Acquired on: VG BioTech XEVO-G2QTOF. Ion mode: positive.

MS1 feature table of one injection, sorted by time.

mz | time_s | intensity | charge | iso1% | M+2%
303.890 | 778 | 3.3e2 | - | - | -
184.963 | 778 | 2.7e2 | - | - | -
140.998 | 778 | 2.7e2 | - | - | -
206.436 | 778 | 3.1e2 | - | - | -
172.956 | 778 | 3.0e2 | - | - | -
275.889 | 778 | 4.0e2 | - | - | -
145.934 | 778 | 2.9e2 | - | - | -
148.474 | 779 | 3.9e2 | - | - | -
299.909 | 779 | 3.0e2 | - | - | -
176.971 | 779 | 5.1e2 | - | - | -
111.967 | 779 | 3.5e2 | - | - | -
131.971 | 779 | 2.7e2 | - | - | -
146.979 | 779 | 2.6e2 | - | - | -
186.984 | 779 | 3.7e2 | - | - | -
276.900 | 779 | 3.0e2 | - | - | -
187.960 | 779 | 2.7e2 | - | - | -
223.985 | 779 | 3.6e2 | - | - | -
303.884 | 779 | 4.6e2 | - | - | -
154.969 | 779 | 4.3e2 | - | - | -
246.868 | 779 | 3.2e2 | - | - | -
146.976 | 779 | 3.2e2 | - | - | -
111.526 | 779 | 2.7e2 | - | - | -
160.966 | 780 | 2.8e2 | - | - | -
304.890 | 780 | 3.8e2 | - | - | -
512.819 | 780 | 3.4e2 | - | - | -
206.433 | 780 | 2.9e2 | - | - | -
183.967 | 780 | 2.7e2 | - | - | -
299.913 | 780 | 3.1e2 | - | - | -
223.992 | 780 | 4.4e2 | - | - | -
303.889 | 780 | 3.3e2 | - | - | -
114.968 | 780 | 4.0e2 | - | - | -
117.936 | 780 | 3.0e2 | - | - | -
184.964 | 780 | 2.8e2 | - | - | -
148.470 | 780 | 2.7e2 | - | - | -
111.969 | 781 | 3.3e2 | - | - | -
276.898 | 781 | 3.2e2 | - | - | -
208.945 | 781 | 2.6e2 | - | - | -
176.972 | 781 | 4.5e2 | - | - | -
186.980 | 781 | 3.4e2 | - | - | -
180.990 | 781 | 3.2e2 | - | - | -
154.967 | 782 | 5.0e2 | - | - | -
200.995 | 782 | 4.7e2 | - | - | -
142.961 | 782 | 5.5e2 | - | - | -
154.971 | 782 | 3.5e2 | - | - | -
246.864 | 782 | 4.0e2 | - | - | -
183.986 | 783 | 4.3e2 | - | - | -
186.984 | 783 | 2.9e2 | - | - | -
114.973 | 783 | 3.4e2 | - | - | -
145.931 | 783 | 3.5e2 | - | - | -
195.997 | 783 | 3.7e2 | - | - | -
304.895 | 783 | 3.1e2 | - | - | -
176.973 | 784 | 2.8e2 | - | - | -
149.988 | 784 | 2.8e2 | - | - | -
143.963 | 784 | 3.8e2 | - | - | -
258.885 | 784 | 4.9e2 | - | - | -
126.973 | 784 | 4.5e2 | - | - | -
199.992 | 785 | 4.6e2 | - | - | -
137.988 | 785 | 2.9e2 | - | - | -
183.989 | 785 | 2.9e2 | - | - | -
186.982 | 785 | 2.9e2 | - | - | -
109.026 | 785 | 2.8e2 | - | - | -
258.890 | 785 | 5.5e2 | - | - | -
111.522 | 785 | 3.2e2 | - | - | -
156.968 | 785 | 4.9e2 | - | - | -
236.942 | 786 | 2.8e2 | - | - | -
183.992 | 786 | 2.7e2 | - | - | -
176.973 | 786 | 3.1e2 | - | - | -
159.964 | 786 | 6.4e2 | - | - | -
169.982 | 786 | 3.6e2 | - | - | -
114.970 | 786 | 3.6e2 | - | - | -
171.993 | 787 | 4.6e2 | - | - | -
182.960 | 787 | 3.4e2 | - | - | -
200.997 | 787 | 3.4e2 | - | - | -
183.990 | 787 | 2.9e2 | - | - | -
236.943 | 788 | 2.8e2 | - | - | -
171.996 | 788 | 5.1e2 | - | - | -
171.993 | 788 | 5.0e2 | - | - | -
303.887 | 788 | 2.8e2 | - | - | -
182.963 | 789 | 4.9e2 | - | - | -
147.971 | 789 | 4.6e2 | - | - | -
112.019 | 789 | 5.1e2 | - | - | -
154.965 | 789 | 3.5e2 | - | - | -
258.889 | 789 | 5.7e2 | - | - | -
199.991 | 789 | 3.9e2 | - | - | -
184.961 | 789 | 3.0e2 | - | - | -
145.930 | 790 | 3.3e2 | - | - | -
258.885 | 790 | 6.1e2 | - | - | -
126.971 | 790 | 2.7e2 | - | - | -
287.886 | 790 | 3.5e2 | - | - | -
143.959 | 790 | 3.5e2 | - | - | -
154.968 | 790 | 3.2e2 | - | - | -
195.994 | 791 | 2.9e2 | - | - | -
287.890 | 791 | 2.7e2 | - | - | -
258.893 | 792 | 3.0e2 | - | - | -
156.966 | 792 | 3.7e2 | - | - | -
200.998 | 792 | 2.7e2 | - | - | -
193.930 | 792 | 2.9e2 | - | - | -
199.990 | 792 | 3.2e2 | - | - | -
154.988 | 793 | 5.6e2 | - | - | -
154.968 | 793 | 2.7e2 | - | - | -
142.961 | 793 | 4.6e2 | - | - | -
112.019 | 793 | 3.9e2 | - | - | -
156.965 | 794 | 3.5e2 | - | - | -
158.004 | 794 | 3.6e2 | - | - | -
142.962 | 794 | 3.5e2 | - | - | -
145.932 | 794 | 2.9e2 | - | - | -
154.991 | 794 | 5.9e2 | - | - | -
158.001 | 794 | 3.5e2 | 1 | 21 | -
184.983 | 794 | 2.6e2 | - | - | -
154.967 | 795 | 3.1e2 | - | - | -
183.988 | 795 | 2.7e2 | - | - | -
182.961 | 795 | 3.9e2 | - | - | -
258.888 | 795 | 3.9e2 | - | - | -
156.966 | 796 | 3.4e2 | - | - | -
142.962 | 797 | 5.1e2 | - | - | -
139.964 | 797 | 6.1e2 | - | - | -
184.986 | 797 | 3.9e2 | - | - | -
135.946 | 797 | 2.8e2 | - | - | -
145.930 | 797 | 4.3e2 | 1 | 17 | -
128.950 | 798 | 5.1e2 | - | - | -
112.018 | 798 | 3.1e2 | - | - | -
154.966 | 799 | 3.8e2 | - | - | -
154.990 | 800 | 3.7e2 | - | - | -
143.961 | 800 | 4.5e2 | - | - | -
142.959 | 800 | 3.3e2 | - | - | -
158.003 | 800 | 3.3e2 | - | - | -
139.961 | 800 | 3.3e2 | - | - | -
111.021 | 801 | 4.1e2 | - | - | -
128.949 | 801 | 4.0e2 | - | - | -
158.007 | 801 | 3.3e2 | - | - | -
258.889 | 801 | 3.3e2 | - | - | -
130.968 | 801 | 5.7e2 | - | - | -
154.993 | 801 | 2.8e2 | - | - | -
184.986 | 801 | 3.5e2 | - | - | -
142.959 | 802 | 3.7e2 | - | - | -
184.985 | 802 | 3.1e2 | - | - | -
118.943 | 803 | 3.3e2 | - | - | -
182.960 | 803 | 3.5e2 | - | - | -
142.963 | 803 | 4.1e2 | - | - | -
139.963 | 803 | 4.4e2 | - | - | -
145.931 | 803 | 2.8e2 | - | - | -
156.967 | 804 | 2.8e2 | - | - | -
117.936 | 804 | 4.0e2 | - | - | -
182.964 | 804 | 2.8e2 | - | - | -
117.933 | 804 | 2.6e2 | - | - | -
176.972 | 804 | 3.7e2 | - | - | -
111.023 | 804 | 2.8e2 | - | - | -
145.956 | 805 | 3.0e2 | - | - | -
143.960 | 805 | 4.0e2 | - | - | -
143.959 | 806 | 3.8e2 | - | - | -
184.985 | 806 | 3.7e2 | - | - | -
118.946 | 806 | 3.6e2 | - | - | -
139.961 | 806 | 2.8e2 | - | - | -
154.967 | 807 | 3.0e2 | - | - | -
163.943 | 807 | 3.5e2 | - | - | -
111.020 | 807 | 3.0e2 | - | - | -
128.951 | 807 | 3.3e2 | - | - | -
117.934 | 807 | 3.1e2 | - | - | -
130.964 | 808 | 3.5e2 | - | - | -
154.990 | 808 | 2.7e2 | - | - | -
118.943 | 808 | 5.0e2 | - | - | -
176.974 | 808 | 3.9e2 | - | - | -
130.967 | 809 | 5.3e2 | 1 | 18 | -
145.929 | 809 | 3.3e2 | - | - | -
110.019 | 809 | 3.4e2 | - | - | -
182.961 | 809 | 3.0e2 | - | - | -
145.931 | 809 | 2.9e2 | - | - | -
139.964 | 809 | 3.6e2 | - | - | -
111.022 | 810 | 3.0e2 | - | - | -
128.951 | 811 | 4.2e2 | - | - | -
142.961 | 811 | 4.2e2 | - | - | -
130.962 | 811 | 2.8e2 | - | - | -
145.932 | 812 | 2.6e2 | - | - | -
111.020 | 812 | 3.1e2 | - | - | -
163.940 | 812 | 2.6e2 | - | - | -
118.940 | 812 | 4.2e2 | - | - | -
182.962 | 812 | 3.6e2 | - | - | -
128.950 | 813 | 4.2e2 | - | - | -
182.988 | 813 | 4.7e2 | - | - | -
117.935 | 813 | 3.6e2 | - | - | -
118.943 | 813 | 5.4e2 | - | - | -
182.986 | 815 | 6.3e2 | - | - | -
182.984 | 815 | 4.1e2 | 1 | 16 | 51
128.951 | 815 | 3.3e2 | 1 | 13 | -
142.961 | 815 | 3.5e2 | - | - | -
182.964 | 816 | 3.1e2 | - | - | -
176.974 | 816 | 2.7e2 | - | - | -
172.978 | 816 | 3.1e2 | - | - | -
163.941 | 816 | 4.1e2 | - | - | -
182.988 | 818 | 3.8e2 | - | - | -
145.932 | 818 | 3.8e2 | - | - | -
184.982 | 818 | 2.9e2 | - | - | -
142.963 | 818 | 2.7e2 | - | - | -
139.964 | 818 | 3.6e2 | - | - | -
118.938 | 819 | 3.2e2 | - | - | -
184.989 | 819 | 2.8e2 | - | - | -
135.947 | 819 | 4.2e2 | - | - | -
163.941 | 819 | 3.9e2 | - | - | -
143.960 | 819 | 4.4e2 | - | - | -
145.929 | 819 | 3.8e2 | - | - | -
